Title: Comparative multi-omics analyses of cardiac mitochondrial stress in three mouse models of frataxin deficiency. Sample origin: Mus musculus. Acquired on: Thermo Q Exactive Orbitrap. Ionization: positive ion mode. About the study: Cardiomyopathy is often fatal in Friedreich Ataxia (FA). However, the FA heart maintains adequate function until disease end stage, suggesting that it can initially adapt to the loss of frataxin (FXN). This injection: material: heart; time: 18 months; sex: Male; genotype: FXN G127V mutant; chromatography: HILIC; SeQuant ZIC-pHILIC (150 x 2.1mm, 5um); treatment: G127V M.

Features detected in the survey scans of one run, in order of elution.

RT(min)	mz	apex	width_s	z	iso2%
6.10	218.103	6.1e4	21	-	-
6.10	207.081	6.1e4	26	-	-
6.10	593.119	4.2e4	11	-	-
6.10	374.018	3.9e4	11	-	-
6.10	760.221	3.7e4	49	-	-
6.10	136.039	2.5e4	41	-	-
6.10	611.184	2.4e4	31	-	-
6.12	327.067	1.5e5	17	1	15
6.12	446.286	7.6e4	10	-	-
6.12	360.027	5.7e4	11	-	-
6.12	612.070	5.0e4	10	-	-
6.12	771.162	4.2e4	9	-	-
6.12	447.029	3.8e4	14	-	-
6.12	348.070	3.7e4	10	-	-
6.12	571.137	3.4e4	10	-	-
6.12	316.187	3.0e4	13	-	-
6.12	585.051	2.8e4	14	-	-
6.12	140.107	2.7e4	11	-	-
6.12	181.020	2.7e4	32	-	-
6.12	357.213	2.6e4	18	-	-
6.12	401.003	2.5e4	13	-	-
6.14	137.046	2.7e5	5	-	-
6.14	263.136	8.5e4	16	-	-
6.14	117.102	7.6e4	17	-	-
6.14	84.057	5.9e4	89	-	-
6.14	150.091	5.7e4	44	-	-
6.14	113.035	5.1e4	17	-	-
6.14	240.066	4.2e4	51	-	-
6.14	349.049	3.3e4	19	-	-
6.14	327.015	3.3e4	13	-	-
6.14	189.123	3.1e4	14	-	-
6.14	103.131	2.9e4	44	-	-
6.14	147.076	2.7e4	74	-	-
6.14	203.126	2.5e4	18	-	-
6.14	147.124	2.4e4	8	-	-
6.16	342.155	6.2e4	13	-	-
6.16	242.151	5.2e4	22	-	-
6.16	190.107	5.1e4	31	-	-
6.16	140.034	4.8e4	11	-	-
6.16	229.061	4.4e4	19	-	-
6.16	187.108	3.9e4	43	-	-
6.16	183.033	3.1e4	19	-	-
6.16	267.058	3.0e4	10	-	-
6.16	214.984	2.5e4	14	-	-
6.18	229.173	1.6e5	18	-	-
6.18	267.111	1.2e5	18	-	-
6.18	469.302	9.2e4	11	1	-
6.18	343.045	6.9e4	19	-	-
6.18	199.108	4.9e4	27	-	-
6.18	215.139	4.3e4	16	-	-
6.18	229.082	4.1e4	9	-	-
6.18	229.092	2.7e4	11	-	-
6.18	287.207	2.7e4	8	-	-
6.20	70.065	1.2e5	17	-	-
6.20	134.060	8.7e4	20	-	-
6.20	434.195	4.4e4	6	-	-
6.20	158.013	4.2e4	9	-	-
6.20	138.103	3.4e4	17	-	-
6.20	218.069	3.2e4	6	-	-
6.20	346.999	2.6e4	18	-	-
6.22	318.191	2.6e5	13	1	-
6.22	232.049	2.3e5	11	-	-
6.22	142.086	1.5e5	18	-	-
6.22	216.072	1.5e5	13	-	-
6.22	206.028	1.4e5	45	-	-
6.22	368.149	7.6e4	11	-	-
6.22	197.028	5.1e4	9	-	-
6.22	209.079	3.9e4	9	-	-
6.22	352.171	3.6e4	10	-	-
6.22	125.083	3.2e4	11	-	-
6.22	170.081	2.9e4	9	-	-
6.24	175.045	2.1e5	11	1	16
6.24	72.080	1.0e5	17	-	-
6.24	191.023	9.8e4	13	-	-
6.24	137.039	6.3e4	13	-	-
6.24	243.162	3.0e4	9	-	-
6.26	229.136	1.7e5	17	-	-
6.26	360.195	2.9e4	17	-	-
6.29	182.104	1.4e5	19	-	-
6.29	308.170	7.7e4	24	-	-
6.29	479.284	4.2e4	6	-	-
6.31	276.180	2.2e5	14	1	-
6.31	178.072	2.0e5	17	-	-
6.31	137.040	1.2e5	10	-	-
6.31	229.177	9.9e4	15	-	-
6.31	180.978	4.9e4	10	-	-
6.31	109.076	4.2e4	36	-	-
6.31	162.055	3.5e4	36	-	-
6.31	183.024	3.5e4	84	-	-
6.31	292.163	3.4e4	11	-	-
6.31	176.071	3.3e4	32	-	-
6.33	200.128	8.2e4	34	-	-
6.33	160.025	6.4e4	16	-	-
6.33	260.062	6.1e4	15	-	-
6.33	202.992	3.4e4	17	-	-
6.33	301.140	2.9e4	10	-	-
6.33	202.108	2.7e4	16	-	-
6.33	259.190	2.7e4	34	-	-
6.33	148.060	2.4e4	14	-	-
6.35	138.043	2.4e5	18	-	-
6.35	181.010	2.4e5	17	-	-
6.35	201.058	9.1e4	14	-	-
6.35	119.035	4.7e4	14	-	-
6.35	218.045	4.1e4	17	-	-
6.35	685.203	3.4e4	39	-	-
6.35	373.322	2.9e4	39	-	-
6.35	96.056	2.6e4	40	-	-
6.37	276.040	2.7e5	17	-	-
6.37	271.002	6.6e4	14	-	-
6.37	298.022	6.2e4	18	-	-
6.37	222.037	4.8e4	13	-	-
6.37	374.027	4.0e4	8	-	-
6.37	686.202	3.7e4	22	-	-
6.37	162.128	3.4e4	21	-	-
6.37	160.062	3.4e4	25	-	-
6.37	209.102	3.3e4	10	-	-
6.37	292.972	3.1e4	14	-	-
6.37	165.048	2.5e4	13	-	-
6.37	175.079	2.5e4	10	-	-
6.37	301.039	2.4e4	13	-	-
6.39	273.084	1.4e5	13	-	-
6.39	371.053	6.4e4	10	-	-
6.39	317.017	5.5e4	16	-	-
6.39	231.084	4.5e4	10	-	-
6.39	137.053	4.4e4	10	-	-
6.39	311.040	3.3e4	8	-	-
6.41	137.050	1.1e5	17	-	-
6.41	196.064	7.3e4	13	-	-
6.41	166.123	6.9e4	36	-	-
6.41	279.015	6.4e4	14	-	-
6.41	192.105	6.2e4	14	-	-
6.41	154.072	6.0e4	21	-	-
6.41	141.102	2.9e4	31	-	-
6.41	127.123	2.7e4	21	-	-
6.41	255.024	2.7e4	8	-	-
6.41	133.076	2.4e4	31	-	-
6.44	279.069	1.6e5	14	1	15
6.44	235.014	6.4e4	14	-	-
6.44	282.043	4.6e4	13	-	-
6.44	355.075	3.6e4	8	-	-
6.44	143.030	3.4e4	18	-	-
6.44	119.060	3.4e4	36	-	-
6.46	244.089	2.7e5	19	1	19
6.46	219.040	2.4e5	19	-	-
6.46	295.046	1.6e5	12	-	-
6.46	236.022	1.6e5	19	-	-
6.46	244.035	1.4e5	21	-	-
6.46	159.008	8.2e4	19	-	-
6.46	227.081	6.5e4	21	-	-
6.46	247.064	5.9e4	19	-	-
6.46	194.996	3.7e4	16	-	-
6.46	202.078	3.4e4	14	-	-
6.46	277.044	3.3e4	13	-	-
6.46	114.128	3.0e4	17	-	-
6.46	206.037	2.7e4	13	-	-
6.46	319.992	2.7e4	13	-	-
6.46	159.021	2.7e4	9	-	-
6.48	239.051	6.0e4	19	-	-
6.48	184.068	4.6e4	19	-	-
6.48	205.040	4.3e4	17	-	-
6.48	263.041	2.8e4	14	-	-
6.48	204.027	2.7e4	14	-	-
6.48	172.133	2.6e4	23	-	-
6.50	102.066	2.3e5	18	-	-
6.50	195.099	2.0e5	14	-	-
6.50	181.039	9.3e4	13	-	-
6.50	210.149	8.3e4	36	-	-
6.50	176.140	7.7e4	35	-	-
6.50	139.098	5.7e4	16	-	-
6.50	200.045	4.5e4	18	-	-
6.50	183.073	4.3e4	21	-	-
6.50	190.123	2.9e4	34	-	-
6.50	121.072	2.9e4	9	-	-
6.50	159.043	2.7e4	8	-	-
6.50	227.223	2.6e4	34	-	-
6.52	178.086	1.6e5	17	-	-
6.52	242.064	6.4e4	19	-	-
6.52	238.020	5.7e4	18	-	-
6.52	258.025	4.5e4	21	-	-
6.52	228.058	4.0e4	21	-	-
6.52	189.062	3.7e4	21	-	-
6.52	153.102	3.5e4	34	-	-
6.52	106.086	3.5e4	28	-	-
6.52	114.070	3.2e4	21	-	-
6.52	202.067	3.0e4	19	-	-
6.52	182.190	2.8e4	31	-	-
6.54	220.045	8.7e4	21	-	-
6.54	217.016	8.3e4	22	-	-
6.54	122.547	8.2e4	9	-	-
6.54	121.040	7.0e4	8	-	-
6.54	102.034	5.8e4	9	-	-
6.54	165.062	5.1e4	21	-	-
6.54	111.537	4.4e4	9	-	-
6.54	145.134	2.4e4	21	-	-
6.57	260.067	1.3e5	17	-	-
6.57	181.039	8.2e4	8	-	-
6.57	222.043	4.2e4	21	-	-
6.57	260.055	3.5e4	21	-	-
6.57	114.062	3.3e4	23	-	-
6.57	164.107	3.2e4	27	-	-
